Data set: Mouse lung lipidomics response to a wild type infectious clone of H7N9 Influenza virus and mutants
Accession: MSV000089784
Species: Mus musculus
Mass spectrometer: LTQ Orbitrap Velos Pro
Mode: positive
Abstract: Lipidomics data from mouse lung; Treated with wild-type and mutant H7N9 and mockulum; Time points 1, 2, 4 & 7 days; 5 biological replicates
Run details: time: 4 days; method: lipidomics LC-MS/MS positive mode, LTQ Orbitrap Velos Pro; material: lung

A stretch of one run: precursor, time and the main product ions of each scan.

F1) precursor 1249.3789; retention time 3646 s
281.100 / 67
355.084 / 100
371.107 / 48
429.166 / 79
430.201 / 80
431.281 / 49
503.208 / 70
504.271 / 35
1186.793 / 44
1187.427 / 56

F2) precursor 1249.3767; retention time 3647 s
280.991 / 21
341.094 / 20
355.154 / 90
356.130 / 50
429.159 / 100
430.262 / 34
445.156 / 22
502.923 / 21
504.241 / 30
1186.475 / 60

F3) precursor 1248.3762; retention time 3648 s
267.051 / 15
281.049 / 21
340.995 / 23
355.110 / 52
371.088 / 13
429.061 / 100
445.195 / 11
503.011 / 40
1184.409 / 14
1185.323 / 27

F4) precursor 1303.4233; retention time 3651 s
430.271 / 10
944.388 / 23
961.441 / 11
997.105 / 79
997.864 / 100
1012.791 / 14
1163.864 / 13
1173.918 / 14
1272.504 / 10
1286.183 / 39

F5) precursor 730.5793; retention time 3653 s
184.066 / 6
339.315 / 21
340.314 / 23
364.285 / 63
365.267 / 53
367.342 / 16
368.344 / 21
392.325 / 100
393.293 / 90
713.612 / 45

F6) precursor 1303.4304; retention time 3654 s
834.720 / 11
994.937 / 10
995.859 / 33
996.798 / 100
997.668 / 11
1016.110 / 9
1208.368 / 9
1213.260 / 19
1256.917 / 19
1285.938 / 34

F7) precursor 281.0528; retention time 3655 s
265.020 / 10
266.999 / 2
281.052 / 100

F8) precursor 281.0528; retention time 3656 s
123.030 / 6
165.113 / 5
169.144 / 5
207.149 / 9
221.188 / 22
223.224 / 8
235.163 / 10
245.237 / 18
263.231 / 100
264.191 / 13

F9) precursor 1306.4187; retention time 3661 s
537.042 / 32
715.695 / 33
810.994 / 30
894.158 / 34
936.467 / 41
981.850 / 32
998.573 / 100
1057.212 / 63
1220.833 / 56
1246.266 / 36

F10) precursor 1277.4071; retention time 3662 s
401.080 / 62
594.258 / 40
996.816 / 33
1037.990 / 59
1146.192 / 58
1246.743 / 52
1248.637 / 36
1249.537 / 40
1260.097 / 100
1261.039 / 57

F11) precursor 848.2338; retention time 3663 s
207.014 / 9
237.008 / 100
311.077 / 15
341.006 / 6
355.077 / 15
371.085 / 14
385.166 / 6
429.106 / 11
445.095 / 15
459.097 / 7

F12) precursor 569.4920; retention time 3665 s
191.188 / 16
211.212 / 8
215.200 / 34
267.141 / 60
285.199 / 100
303.188 / 10
506.652 / 8
551.508 / 90
552.541 / 10
560.341 / 8

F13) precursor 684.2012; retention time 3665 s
149.045 / 32
221.084 / 38
225.043 / 30
239.095 / 18
285.010 / 22
299.062 / 17
341.018 / 72
355.070 / 60
359.029 / 100
429.089 / 33

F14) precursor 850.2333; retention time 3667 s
223.064 / 3
237.079 / 100
238.080 / 26
239.076 / 23
311.098 / 5
312.099 / 2
313.095 / 2
355.070 / 2

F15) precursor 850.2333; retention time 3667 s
206.971 / 10
237.015 / 100
237.972 / 29
238.970 / 25
311.028 / 12
355.010 / 10
357.040 / 7
371.110 / 9
431.053 / 8
447.116 / 9

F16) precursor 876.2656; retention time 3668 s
237.108 / 16
311.157 / 12
734.694 / 100
735.684 / 27
756.525 / 11
799.196 / 24
816.681 / 13
817.704 / 11
857.686 / 20
858.674 / 14

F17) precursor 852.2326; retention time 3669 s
184.073 / 6
223.063 / 5
224.063 / 2
225.059 / 5
237.079 / 100
238.080 / 43
239.076 / 61
240.077 / 10
241.072 / 4
311.098 / 3

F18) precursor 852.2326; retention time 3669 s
207.024 / 10
237.006 / 100
238.015 / 51
239.003 / 75
239.998 / 18
311.089 / 11
313.077 / 12
357.127 / 12
373.119 / 13
447.204 / 14

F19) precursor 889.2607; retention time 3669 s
184.063 / 21
605.467 / 21
703.697 / 23
801.672 / 26
807.856 / 23
828.581 / 32
829.630 / 100
843.802 / 22
870.808 / 32
871.666 / 54

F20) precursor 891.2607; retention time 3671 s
184.029 / 100
602.652 / 14
706.761 / 21
803.682 / 17
809.802 / 31
831.767 / 19
832.707 / 15
833.801 / 50
872.866 / 38
873.767 / 57

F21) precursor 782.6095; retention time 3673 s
364.270 / 10
390.298 / 12
392.300 / 13
393.304 / 10
421.325 / 7
446.309 / 9
641.604 / 100
722.626 / 10
723.550 / 43
764.619 / 10

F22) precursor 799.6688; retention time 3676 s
183.989 / 100
658.608 / 14
739.683 / 4
740.559 / 3
756.500 / 2
781.688 / 21

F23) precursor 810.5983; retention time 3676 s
183.996 / 9
627.552 / 17
669.649 / 2
750.896 / 13
751.560 / 100
752.561 / 3

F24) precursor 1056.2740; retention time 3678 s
267.051 / 33
341.042 / 36
355.098 / 100
356.049 / 50
371.059 / 90
372.095 / 53
429.102 / 49
430.091 / 33
445.101 / 66
446.169 / 50

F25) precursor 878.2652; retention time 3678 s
101.111 / 3
163.062 / 5
184.073 / 15
223.063 / 4
237.079 / 100
299.071 / 5
307.931 / 4
311.099 / 12
328.155 / 4
585.817 / 4

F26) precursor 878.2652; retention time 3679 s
237.051 / 15
311.107 / 12
355.063 / 6
385.170 / 5
607.091 / 6
796.877 / 7
801.345 / 15
819.425 / 6
829.196 / 100
859.589 / 4

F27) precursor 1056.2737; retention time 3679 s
250.947 / 13
266.916 / 28
280.980 / 39
340.971 / 54
355.021 / 94
371.029 / 92
429.042 / 65
445.143 / 100
503.034 / 22
519.090 / 22

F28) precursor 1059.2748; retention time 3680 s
355.144 / 82
356.050 / 81
357.077 / 86
371.185 / 100
372.100 / 77
373.203 / 65
429.132 / 62
430.075 / 65
446.130 / 73
447.114 / 96

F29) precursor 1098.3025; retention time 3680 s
489.198 / 38
590.694 / 43
756.684 / 55
837.864 / 40
862.118 / 50
1039.372 / 69
1063.945 / 56
1080.932 / 100
1082.060 / 67
1083.274 / 51

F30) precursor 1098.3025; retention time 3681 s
597.558 / 46
861.565 / 30
891.232 / 43
932.389 / 35
939.908 / 37
959.831 / 35
1037.974 / 55
1050.233 / 34
1079.768 / 92
1080.990 / 100

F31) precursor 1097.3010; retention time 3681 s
771.645 / 29
811.939 / 34
835.840 / 44
857.839 / 26
1035.044 / 24
1037.268 / 23
1038.024 / 32
1079.086 / 100
1079.980 / 73
1080.910 / 33

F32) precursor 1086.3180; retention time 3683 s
281.036 / 24
341.060 / 21
355.162 / 78
429.207 / 44
445.203 / 16
503.178 / 47
577.141 / 25
1036.525 / 23
1037.291 / 100
1051.377 / 37

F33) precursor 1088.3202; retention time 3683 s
340.982 / 12
355.043 / 36
356.063 / 22
357.019 / 16
429.102 / 20
430.072 / 22
505.105 / 13
1038.717 / 21
1039.357 / 100
1053.282 / 32

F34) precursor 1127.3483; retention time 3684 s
340.957 / 52
355.161 / 46
429.157 / 45
903.229 / 28
954.164 / 30
956.228 / 31
963.307 / 38
1098.124 / 36
1110.014 / 100
1111.199 / 86

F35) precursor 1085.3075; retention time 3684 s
341.197 / 32
355.023 / 90
371.074 / 34
430.115 / 37
445.088 / 54
446.148 / 54
508.353 / 49
772.591 / 32
787.014 / 35
1067.190 / 100

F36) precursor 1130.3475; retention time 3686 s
430.236 / 91
431.312 / 70
505.295 / 71
968.734 / 76
970.054 / 71
981.503 / 67
1070.164 / 78
1098.056 / 90
1112.033 / 100
1112.931 / 93

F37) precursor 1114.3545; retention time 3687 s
281.062 / 37
341.121 / 23
355.067 / 100
356.040 / 49
429.187 / 67
430.119 / 26
503.161 / 31
504.235 / 38
1038.141 / 51
1052.303 / 29

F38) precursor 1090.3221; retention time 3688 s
355.004 / 18
356.026 / 21
357.141 / 18
358.049 / 12
429.072 / 15
431.074 / 16
505.152 / 19
1040.559 / 24
1041.237 / 100
1055.356 / 31

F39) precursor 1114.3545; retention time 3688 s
281.081 / 32
341.010 / 23
355.024 / 100
371.147 / 15
429.060 / 63
445.163 / 18
503.078 / 40
577.086 / 10
1037.201 / 39
1051.180 / 20

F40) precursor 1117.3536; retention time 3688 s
281.056 / 59
355.100 / 100
356.082 / 51
357.008 / 58
371.180 / 62
429.196 / 41
430.021 / 83
431.159 / 63
1040.178 / 70
1054.416 / 68

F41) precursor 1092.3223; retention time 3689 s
355.034 / 1
357.164 / 3
431.133 / 2
432.293 / 2
505.189 / 1
506.093 / 1
507.192 / 1
1043.216 / 11
1057.373 / 3
1092.335 / 100

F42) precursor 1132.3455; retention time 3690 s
264.744 / 70
429.017 / 93
616.618 / 57
646.729 / 100
782.904 / 53
794.259 / 91
938.953 / 50
949.405 / 57
950.829 / 69
975.125 / 55

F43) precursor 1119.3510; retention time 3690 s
355.065 / 94
357.167 / 81
358.148 / 56
430.219 / 46
431.125 / 56
432.108 / 40
505.217 / 48
506.135 / 41
1042.272 / 100
1056.165 / 62

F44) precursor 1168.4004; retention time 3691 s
495.284 / 33
549.458 / 36
810.875 / 55
835.964 / 44
865.900 / 31
972.889 / 40
997.322 / 42
1006.632 / 52
1150.957 / 62
1151.904 / 100

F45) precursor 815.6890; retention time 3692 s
184.055 / 100
185.034 / 20
186.042 / 5
796.793 / 5
797.766 / 20

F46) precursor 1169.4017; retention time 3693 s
350.238 / 22
770.997 / 24
835.802 / 83
862.142 / 100
1072.202 / 35
1087.042 / 22
1113.635 / 23
1117.870 / 27
1153.171 / 58
1154.050 / 51

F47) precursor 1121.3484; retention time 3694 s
355.169 / 70
356.119 / 85
357.173 / 100
358.112 / 86
359.111 / 77
432.159 / 91
507.146 / 70
634.668 / 69
1044.326 / 69
1058.449 / 80

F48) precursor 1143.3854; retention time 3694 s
593.255 / 21
637.048 / 27
810.771 / 40
811.928 / 27
836.901 / 50
982.580 / 23
1081.536 / 24
1113.083 / 32
1125.971 / 100
1127.007 / 55

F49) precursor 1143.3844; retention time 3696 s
311.265 / 67
649.182 / 61
725.450 / 89
772.083 / 82
845.118 / 93
906.202 / 70
1084.542 / 99
1097.276 / 60
1125.523 / 100
1126.214 / 73

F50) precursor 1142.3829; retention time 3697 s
489.182 / 30
835.763 / 62
836.772 / 45
1082.020 / 39
1083.110 / 22
1084.125 / 23
1099.601 / 25
1113.613 / 22
1124.017 / 100
1124.994 / 47

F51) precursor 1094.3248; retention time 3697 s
1093.399 / 100
1094.280 / 72

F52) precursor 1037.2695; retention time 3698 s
459.363 / 63
698.467 / 40
728.262 / 27
731.514 / 31
755.570 / 32
813.812 / 27
898.035 / 27
1001.023 / 31
1019.076 / 100
1019.955 / 90

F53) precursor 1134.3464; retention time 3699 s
647.939 / 30
810.059 / 28
815.446 / 26
835.927 / 42
971.834 / 55
1074.910 / 36
1075.790 / 33
1099.319 / 52
1116.066 / 89
1117.041 / 100

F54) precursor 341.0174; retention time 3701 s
91.058 / 1
324.987 / 38
326.966 / 1
341.018 / 100

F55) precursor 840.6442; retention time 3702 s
183.994 / 63
184.976 / 3
654.793 / 2
655.595 / 100
779.620 / 3
780.647 / 15
781.582 / 5
782.690 / 2
793.609 / 2
822.740 / 2

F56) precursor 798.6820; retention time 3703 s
183.996 / 52
615.670 / 7
618.722 / 17
636.716 / 7
656.898 / 7
657.629 / 100
739.575 / 54
740.585 / 7
755.564 / 18
780.689 / 81

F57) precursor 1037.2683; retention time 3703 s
601.556 / 17
654.557 / 19
741.654 / 16
835.792 / 100
874.206 / 20
979.752 / 20
1003.949 / 28
1020.921 / 51
1021.794 / 67
1022.667 / 22

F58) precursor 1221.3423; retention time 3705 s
628.169 / 49
773.583 / 64
813.664 / 52
824.381 / 68
835.724 / 44
882.592 / 89
919.294 / 100
1116.955 / 52
1186.275 / 87
1213.530 / 58

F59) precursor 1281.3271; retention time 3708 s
340.988 / 57
355.000 / 88
429.099 / 42
431.110 / 38
489.128 / 34
563.139 / 100
564.231 / 43
637.198 / 36
711.240 / 43
1247.279 / 89

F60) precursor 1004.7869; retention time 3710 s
437.173 / 41
577.435 / 21
601.545 / 17
723.623 / 36
739.169 / 18
836.671 / 26
923.906 / 28
944.872 / 46
969.196 / 24
986.859 / 100

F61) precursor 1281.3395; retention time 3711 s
280.984 / 100
355.078 / 91
356.035 / 51
430.052 / 60
445.181 / 54
489.098 / 52
563.109 / 92
564.113 / 65
637.195 / 50
638.182 / 69

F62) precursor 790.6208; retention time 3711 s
183.995 / 72
185.010 / 20
185.997 / 13
237.025 / 18
238.008 / 8
238.996 / 7
605.568 / 100
649.552 / 12
747.608 / 5
772.743 / 8

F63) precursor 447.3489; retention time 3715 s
85.117 / 17
99.080 / 15
141.065 / 66
148.997 / 5
289.079 / 100
289.781 / 3
307.157 / 30
431.048 / 5

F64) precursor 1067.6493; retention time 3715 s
99.940 / 6
787.330 / 21
843.394 / 92
899.457 / 100
955.519 / 89
1011.581 / 13

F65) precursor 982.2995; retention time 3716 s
355.014 / 86
356.054 / 56
371.158 / 54
372.142 / 45
429.033 / 49
430.122 / 52
433.233 / 100
445.056 / 50
446.092 / 52
836.796 / 53

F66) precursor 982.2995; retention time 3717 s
266.998 / 34
281.123 / 56
340.997 / 53
355.086 / 93
371.065 / 100
429.088 / 95
445.192 / 97
835.831 / 87
836.697 / 71
963.857 / 45

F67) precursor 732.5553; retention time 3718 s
183.985 / 100
364.272 / 4
365.252 / 4
392.285 / 5
393.296 / 7
394.271 / 4
591.600 / 39
676.246 / 14
677.244 / 2
714.671 / 6

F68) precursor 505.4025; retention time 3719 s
281.074 / 31
282.088 / 19
283.048 / 47
417.134 / 25
445.528 / 17
446.818 / 15
460.291 / 43
487.459 / 100
488.457 / 17
489.183 / 25

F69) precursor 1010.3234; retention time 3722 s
120.967 / 3
313.273 / 10
415.222 / 7
433.233 / 100
434.236 / 20
459.248 / 5
461.264 / 3
577.519 / 8
578.523 / 7
599.499 / 3

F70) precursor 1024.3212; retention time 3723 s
402.367 / 24
449.225 / 28
743.554 / 31
836.721 / 40
962.073 / 27
962.871 / 25
965.538 / 54
1006.896 / 86
1007.848 / 100
1008.830 / 25

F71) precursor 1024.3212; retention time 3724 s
402.357 / 36
415.235 / 30
417.301 / 26
605.667 / 24
741.352 / 28
835.772 / 83
836.888 / 45
964.794 / 25
1005.951 / 100
1006.970 / 84

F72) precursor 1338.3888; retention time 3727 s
355.015 / 22
430.347 / 32
835.300 / 23
839.986 / 30
1166.909 / 20
1176.232 / 25
1265.061 / 26
1284.986 / 27
1321.465 / 100
1322.584 / 26

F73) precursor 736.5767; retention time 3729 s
125.000 / 4
184.073 / 100
185.077 / 25
186.078 / 11

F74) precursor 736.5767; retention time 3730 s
184.037 / 100
185.032 / 29
186.005 / 14
551.650 / 2
612.664 / 16
691.658 / 3
701.614 / 3
718.703 / 4

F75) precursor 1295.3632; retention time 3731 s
355.185 / 15
356.048 / 9
371.160 / 11
372.070 / 15
429.158 / 16
430.190 / 5
578.125 / 5
1245.481 / 6
1260.011 / 10
1261.324 / 100

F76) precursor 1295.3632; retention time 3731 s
281.180 / 10
355.053 / 16
429.187 / 30
445.219 / 8
503.026 / 20
1022.473 / 7
1243.194 / 10
1244.190 / 14
1258.840 / 15
1260.323 / 100

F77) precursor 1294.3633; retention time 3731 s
281.034 / 11
355.116 / 39
429.229 / 20
503.126 / 8
724.941 / 7
888.745 / 10
1251.246 / 10
1257.418 / 8
1258.484 / 52
1259.365 / 100

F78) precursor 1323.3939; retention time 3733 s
281.036 / 26
341.104 / 33
355.111 / 90
356.051 / 69
429.163 / 82
431.176 / 50
504.217 / 46
505.118 / 23
1250.507 / 30
1261.104 / 100

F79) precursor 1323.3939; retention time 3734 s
341.024 / 41
355.148 / 46
429.167 / 44
430.142 / 43
445.310 / 27
446.093 / 23
503.129 / 36
504.041 / 19
1259.565 / 78
1260.459 / 100

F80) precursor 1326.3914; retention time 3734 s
281.066 / 49
325.064 / 28
355.105 / 31
356.203 / 41
357.235 / 58
429.158 / 85
430.219 / 30
431.280 / 100
432.121 / 33
1263.445 / 53

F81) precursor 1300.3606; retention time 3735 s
431.125 / 1
1264.356 / 1
1265.363 / 3
1300.356 / 100

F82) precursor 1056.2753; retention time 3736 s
280.937 / 52
341.068 / 45
355.061 / 98
356.038 / 49
357.080 / 49
371.017 / 100
372.020 / 66
373.104 / 45
431.053 / 50
445.042 / 78

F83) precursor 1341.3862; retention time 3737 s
449.179 / 24
637.355 / 46
923.750 / 91
1006.721 / 70
1027.619 / 35
1046.118 / 47
1113.117 / 39
1306.349 / 100
1323.806 / 80
1325.526 / 78

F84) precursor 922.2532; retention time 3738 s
207.082 / 7
237.051 / 100
311.077 / 13
355.078 / 14
371.149 / 7
385.144 / 6
429.106 / 8
459.162 / 6
533.189 / 6
607.188 / 6

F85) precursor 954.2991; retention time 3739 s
143.053 / 3
237.079 / 100
238.080 / 19
239.076 / 19
268.168 / 3
311.099 / 5
419.017 / 3
446.761 / 3
737.947 / 3
843.259 / 3

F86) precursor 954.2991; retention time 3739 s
237.007 / 11
238.010 / 3
239.079 / 2
683.190 / 3
904.590 / 15
905.248 / 100

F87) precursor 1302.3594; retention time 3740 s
1267.187 / 1
1302.351 / 100

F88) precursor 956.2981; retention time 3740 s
163.060 / 9
223.063 / 7
237.079 / 100
238.079 / 38
239.076 / 50
398.668 / 5
461.819 / 5
466.420 / 5
899.462 / 5
900.463 / 12

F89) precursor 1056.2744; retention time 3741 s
266.926 / 35
280.996 / 39
324.896 / 12
340.978 / 52
355.012 / 100
371.018 / 98
429.041 / 64
445.100 / 81
503.133 / 18
519.229 / 20

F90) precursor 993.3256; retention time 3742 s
724.462 / 37
769.539 / 39
784.639 / 36
797.780 / 43
811.725 / 46
893.760 / 49
917.613 / 95
935.623 / 60
974.632 / 69
975.824 / 100

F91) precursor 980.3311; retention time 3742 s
237.102 / 10
281.133 / 10
355.133 / 8
429.171 / 22
503.269 / 12
903.266 / 100
916.828 / 8
944.824 / 10
961.887 / 14
963.191 / 9

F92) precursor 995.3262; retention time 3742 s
595.163 / 37
633.815 / 34
710.646 / 41
711.716 / 73
745.392 / 56
746.162 / 70
785.720 / 37
936.420 / 78
976.978 / 100
977.950 / 52

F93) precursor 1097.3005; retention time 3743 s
487.319 / 15
653.343 / 22
741.915 / 16
835.867 / 19
836.816 / 17
874.194 / 22
925.023 / 23
1053.027 / 20
1078.694 / 100
1079.770 / 77

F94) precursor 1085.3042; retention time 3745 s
281.024 / 31
355.081 / 100
357.084 / 60
371.153 / 100
429.203 / 40
445.124 / 51
481.343 / 39
1037.016 / 65
1067.989 / 40
1068.920 / 43

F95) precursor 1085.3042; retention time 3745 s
280.947 / 62
341.078 / 60
355.118 / 96
371.188 / 75
372.106 / 46
445.197 / 43
446.204 / 45
481.275 / 62
603.619 / 100
1067.108 / 75

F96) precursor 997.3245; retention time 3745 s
389.307 / 11
429.372 / 6
776.605 / 6
814.547 / 7
827.182 / 6
835.696 / 100
938.120 / 6
948.643 / 6
979.249 / 18
979.930 / 9

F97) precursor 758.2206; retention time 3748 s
149.045 / 74
221.085 / 41
225.043 / 34
281.052 / 80
299.062 / 100
341.018 / 49
344.977 / 24
355.070 / 41
359.029 / 71
415.037 / 50

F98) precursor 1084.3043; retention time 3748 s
266.998 / 23
281.072 / 46
341.065 / 46
355.071 / 59
371.029 / 100
429.158 / 76
445.144 / 72
503.270 / 22
519.250 / 39
1066.109 / 54

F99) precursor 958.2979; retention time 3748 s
237.079 / 100
238.080 / 59
239.076 / 64
240.075 / 18
242.080 / 13
468.519 / 13
564.481 / 13
657.269 / 13
844.843 / 13
901.453 / 20

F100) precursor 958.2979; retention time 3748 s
237.025 / 4
238.084 / 3
238.990 / 4
901.671 / 2
908.515 / 14
909.300 / 100
